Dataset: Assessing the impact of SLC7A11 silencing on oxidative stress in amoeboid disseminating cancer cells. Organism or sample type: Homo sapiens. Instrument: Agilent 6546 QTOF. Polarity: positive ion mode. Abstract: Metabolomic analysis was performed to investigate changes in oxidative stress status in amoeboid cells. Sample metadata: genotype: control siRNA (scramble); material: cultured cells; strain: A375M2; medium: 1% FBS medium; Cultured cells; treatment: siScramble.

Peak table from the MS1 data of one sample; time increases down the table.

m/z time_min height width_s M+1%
287.145 9.96 4.7e3 5 -
288.178 9.98 1.3e4 5 -
298.869 9.99 1.7e4 137 -
609.306 9.99 7.1e3 4 -
102.942 10.01 8.6e3 15 -
370.158 10.01 8.3e3 6 -
320.157 10.01 5.9e3 4 -
657.272 10.03 1.1e4 5 35
246.933 10.04 1.5e4 132 -
202.085 10.04 7.7e3 4 -
160.075 10.04 4.7e3 4 -
297.086 10.06 2.3e4 5 16
118.927 10.06 7.4e3 136 -
133.031 10.06 6.8e3 4 -
180.080 10.06 5.3e3 6 -
295.125 10.08 2.0e4 5 -
564.356 10.08 1.2e4 5 -
186.057 10.08 1.1e4 5 -
239.966 10.09 1.1e4 105 -
175.033 10.09 5.7e3 7 -
123.091 10.09 5.5e3 4 -
808.744 10.09 4.6e3 34 -
267.118 10.09 4.6e3 10 -
453.341 10.11 8.5e3 5 -
229.153 10.13 1.5e4 5 -
471.058 10.13 1.3e4 5 -
744.769 10.13 7.3e3 7 -
1023.675 10.13 5.9e3 4 -
653.331 10.13 5.3e3 4 -
909.823 10.13 4.7e3 10 107
199.940 10.13 4.6e3 62 -
279.130 10.14 2.1e4 5 15
290.195 10.14 1.9e4 5 -
101.070 10.14 1.8e4 5 -
334.115 10.14 1.4e4 6 -
115.086 10.14 1.4e4 5 -
251.101 10.14 1.3e4 5 -
301.111 10.14 1.2e4 5 -
144.065 10.14 1.1e4 6 -
112.111 10.14 7.5e3 13 -
183.148 10.14 7.2e3 4 -
1071.208 10.14 6.8e3 11 -
819.140 10.14 6.4e3 6 -
493.039 10.14 6.0e3 5 -
1023.801 10.14 5.5e3 6 -
819.240 10.14 5.5e3 8 -
116.088 10.14 4.9e3 28 -
744.587 10.14 4.8e3 6 -
171.111 10.14 4.7e3 13 -
819.346 10.14 4.7e3 7 -
228.923 10.14 4.7e3 47 -
857.467 10.16 2.5e4 8 -
779.426 10.16 2.2e4 6 -
779.789 10.16 1.9e4 7 -
857.266 10.16 1.8e4 8 88
714.725 10.16 1.5e4 8 -
779.333 10.16 1.4e4 7 -
952.405 10.16 1.3e4 9 142
859.563 10.16 1.3e4 6 -
954.964 10.16 9.9e3 7 -
952.290 10.16 9.6e3 8 162
714.475 10.16 8.9e3 7 86
1093.571 10.16 8.0e3 7 -
1071.197 10.16 7.8e3 6 188
859.455 10.16 7.3e3 7 84
957.512 10.16 7.2e3 5 -
1224.375 10.16 7.0e3 10 -
857.967 10.16 7.0e3 10 -
859.862 10.16 6.2e3 8 -
781.795 10.16 6.2e3 9 -
1072.082 10.16 6.1e3 14 -
1077.078 10.16 5.9e3 10 -
781.881 10.16 5.7e3 4 -
781.329 10.16 5.4e3 6 -
953.186 10.16 5.3e3 5 -
714.391 10.16 5.3e3 7 -
1074.580 10.16 5.2e3 14 -
909.933 10.16 5.1e3 10 83
1224.803 10.16 4.8e3 9 -
779.699 10.18 2.4e4 9 -
952.516 10.18 1.8e4 9 -
714.640 10.18 1.6e4 7 -
779.881 10.18 1.4e4 8 -
779.970 10.18 1.4e4 7 -
1071.457 10.18 1.3e4 8 -
142.158 10.18 1.2e4 5 -
859.466 10.18 1.2e4 8 53
857.871 10.18 1.1e4 8 -
714.559 10.18 9.9e3 8 79
859.663 10.18 9.9e3 7 -
955.180 10.18 9.4e3 6 -
781.786 10.18 8.5e3 11 -
1071.330 10.18 8.1e3 9 128
830.754 10.18 8.0e3 13 -
781.605 10.18 7.8e3 11 -
781.514 10.18 7.4e3 9 -
1071.954 10.18 7.1e3 11 -
701.298 10.18 6.4e3 4 -
1074.453 10.18 6.0e3 10 -
857.067 10.18 5.9e3 8 -
859.869 10.18 5.9e3 9 -
875.062 10.18 5.8e3 6 -
1224.661 10.18 5.8e3 8 -
230.889 10.18 5.0e3 55 -
1093.825 10.18 4.8e3 5 -
875.158 10.18 4.5e3 15 -
861.856 10.18 4.5e3 9 -
1093.585 10.18 4.5e3 7 -
952.851 10.19 1.3e4 11 -
406.277 10.19 1.3e4 4 -
1071.581 10.19 1.1e4 11 -
857.164 10.19 1.1e4 8 -
859.766 10.19 1.0e4 7 -
1224.518 10.19 1.0e4 7 -
857.862 10.19 9.5e3 9 -
780.064 10.19 8.8e3 7 -
954.957 10.19 7.8e3 8 -
819.048 10.19 7.6e3 8 -
952.302 10.19 7.4e3 9 210
1074.202 10.19 6.0e3 9 -
716.473 10.19 5.8e3 7 -
781.421 10.19 5.5e3 8 -
874.966 10.19 5.5e3 8 -
407.201 10.19 5.5e3 4 -
712.151 10.19 5.2e3 6 -
974.617 10.19 4.7e3 8 -
957.065 10.19 4.6e3 10 120
583.290 10.21 2.0e4 5 -
714.809 10.21 1.4e4 7 -
608.382 10.21 9.3e3 5 -
1071.823 10.21 8.0e3 9 -
766.699 10.21 7.4e3 8 -
781.697 10.21 6.5e3 9 -
715.143 10.21 6.2e3 7 -
1224.235 10.21 6.2e3 8 -
955.294 10.21 5.7e3 11 -
779.980 10.21 5.5e3 10 -
1074.323 10.21 4.9e3 8 -
877.057 10.21 4.8e3 8 -
957.178 10.21 4.6e3 5 -
318.163 10.23 2.1e4 4 34
830.589 10.23 8.5e3 7 -
906.088 10.23 7.0e3 7 -
996.504 10.23 6.6e3 15 -
766.774 10.23 6.5e3 13 -
830.508 10.23 6.4e3 5 -
955.079 10.23 6.2e3 5 -
396.884 10.23 5.6e3 6 -
830.741 10.23 5.6e3 15 -
714.899 10.23 5.5e3 13 -
100.963 10.23 5.2e3 15 -
905.823 10.23 5.0e3 8 -
1224.943 10.23 4.8e3 7 -
922.008 10.23 4.7e3 10 -
875.261 10.23 4.5e3 10 -
264.046 10.24 1.2e4 10 -
195.111 10.24 7.5e3 5 -
952.751 10.24 6.3e3 6 -
905.919 10.24 6.2e3 8 -
766.934 10.24 5.2e3 5 -
906.181 10.24 5.1e3 9 -
372.151 10.26 1.3e4 5 -
1071.711 10.26 6.3e3 7 -
869.975 10.26 6.0e3 5 -
396.897 10.26 5.4e3 7 -
697.356 10.26 4.9e3 4 -
861.763 10.26 4.8e3 11 -
869.871 10.26 4.6e3 8 -
471.058 10.28 1.1e4 4 -
301.112 10.28 1.1e4 5 -
229.153 10.28 9.8e3 6 -
210.109 10.28 8.1e3 4 -
218.910 10.28 6.8e3 88 -
261.129 10.28 4.6e3 10 -
966.415 10.28 4.5e3 8 -
830.428 10.28 4.5e3 8 -
279.130 10.29 1.4e4 5 -
127.086 10.29 9.8e3 5 -
857.272 10.29 9.4e3 7 -
113.070 10.29 8.8e3 5 -
952.522 10.29 7.7e3 6 -
905.909 10.29 5.4e3 7 -
200.937 10.29 5.0e3 50 -
281.135 10.29 4.8e3 6 -
830.834 10.29 4.8e3 13 -
906.008 10.31 5.6e3 8 -
966.636 10.31 4.8e3 8 -
1071.569 10.31 4.5e3 12 -
176.979 10.33 6.6e3 70 -
870.069 10.33 5.0e3 11 -
340.176 10.34 2.0e4 5 36
713.418 10.34 1.7e4 6 49
126.936 10.34 1.2e4 59 -
269.112 10.36 1.8e4 6 -
158.080 10.36 1.6e4 7 -
130.085 10.36 1.6e4 6 -
627.316 10.36 1.4e4 5 34
652.408 10.36 1.3e4 4 -
218.888 10.36 1.1e4 72 -
242.032 10.36 8.6e3 7 -
